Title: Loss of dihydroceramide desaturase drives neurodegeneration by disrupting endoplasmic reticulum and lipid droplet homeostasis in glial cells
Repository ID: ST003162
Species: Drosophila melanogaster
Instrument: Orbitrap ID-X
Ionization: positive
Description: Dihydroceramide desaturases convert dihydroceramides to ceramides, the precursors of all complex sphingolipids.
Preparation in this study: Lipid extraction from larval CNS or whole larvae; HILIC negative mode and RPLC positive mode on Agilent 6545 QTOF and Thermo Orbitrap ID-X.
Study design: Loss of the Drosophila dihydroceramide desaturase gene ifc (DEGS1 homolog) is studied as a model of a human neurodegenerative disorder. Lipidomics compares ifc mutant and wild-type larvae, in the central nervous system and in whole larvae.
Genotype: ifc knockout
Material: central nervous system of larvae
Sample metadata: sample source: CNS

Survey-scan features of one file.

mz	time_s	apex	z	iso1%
645.523	880	1.7e5	1	51
571.361	880	1.6e5	-	-
745.319	880	1.4e5	-	-
1082.838	880	1.0e5	-	-
768.598	881	1.2e5	-	-
683.348	881	1.2e5	-	-
639.371	881	8.9e4	-	-
528.411	881	8.9e4	-	-
611.348	881	1.3e5	-	-
273.188	881	1.0e5	-	-
660.560	881	7.6e4	-	-
831.586	881	1.3e5	1	69
1101.765	882	1.8e5	-	-
662.475	882	1.8e5	-	-
591.467	882	1.6e5	-	-
927.300	882	1.2e5	-	-
602.482	882	1.2e5	-	-
765.547	882	9.8e4	-	-
574.450	882	9.4e4	-	-
954.499	882	8.0e4	-	-
621.377	882	1.6e5	-	-
767.301	883	1.1e5	-	-
572.364	883	7.6e4	-	-
563.453	883	6.2e4	-	-
618.550	883	7.4e4	-	-
203.081	883	4.0e4	-	-
1102.766	883	4.0e4	-	-
576.500	884	1.3e5	-	-
830.492	884	1.0e5	-	-
556.400	884	5.5e4	-	-
642.495	884	4.8e4	-	-
774.321	884	4.5e4	-	-
824.477	884	4.1e4	-	-
810.516	884	4.0e4	-	-
603.476	884	3.4e4	-	-
759.563	884	4.9e4	-	-
576.507	885	6.8e4	-	-
831.495	885	6.3e4	-	-
650.502	885	3.6e4	-	-
761.516	885	3.5e4	-	-
648.542	885	2.9e4	-	-
915.469	886	3.9e4	-	-
698.499	886	8.1e4	1	49
906.606	886	5.8e4	-	-
727.533	886	4.6e4	-	-
858.295	886	4.4e4	-	-
698.556	886	8.2e4	-	-
380.339	886	8.1e4	-	-
575.503	886	5.9e4	-	-
755.608	886	4.8e4	1	49
388.254	886	3.4e4	-	-
779.539	886	3.4e4	-	-
696.538	887	1.3e5	-	-
768.577	887	5.3e4	-	-
810.557	887	3.4e4	-	-
660.791	887	3.2e4	-	-
601.519	888	1.7e5	-	-
1099.784	888	1.7e5	1	74
861.549	888	1.2e5	1	55
883.530	888	9.3e4	1	59
980.593	888	5.4e4	-	-
1122.860	888	4.7e4	1	60
650.476	888	4.0e4	1	56
422.384	888	3.9e4	-	-
298.347	888	3.9e4	-	-
1077.802	888	3.8e4	-	-
769.499	888	3.8e4	-	-
434.855	888	3.7e4	-	-
937.571	888	3.6e4	-	-
425.363	888	3.5e4	-	-
745.349	888	3.4e4	-	-
699.560	888	3.3e4	-	-
1226.807	888	3.0e4	-	-
512.504	888	1.0e5	1	39
726.530	888	1.0e5	-	-
610.577	888	8.7e4	-	-
804.551	888	8.2e4	1	65
697.542	888	7.8e4	-	-
606.476	888	7.8e4	-	-
907.609	888	6.9e4	-	-
1094.828	888	6.8e4	1	83
792.538	888	6.5e4	1	61
760.463	888	5.0e4	-	-
1227.809	888	4.7e4	-	-
397.346	888	4.4e4	-	-
466.410	888	4.0e4	-	-
789.312	888	3.2e4	-	-
893.545	888	3.2e4	-	-
352.935	889	6.8e4	-	-
1115.779	889	6.7e4	1	88
1110.823	889	6.5e4	1	77
767.330	889	4.5e4	1	33
681.494	889	4.1e4	1	52
610.810	889	3.2e4	-	-
876.531	889	3.2e4	-	-
572.863	889	6.0e4	-	-
590.445	889	5.8e4	-	-
594.845	889	5.7e4	-	-
606.459	889	4.5e4	-	-
339.345	889	4.4e4	-	-
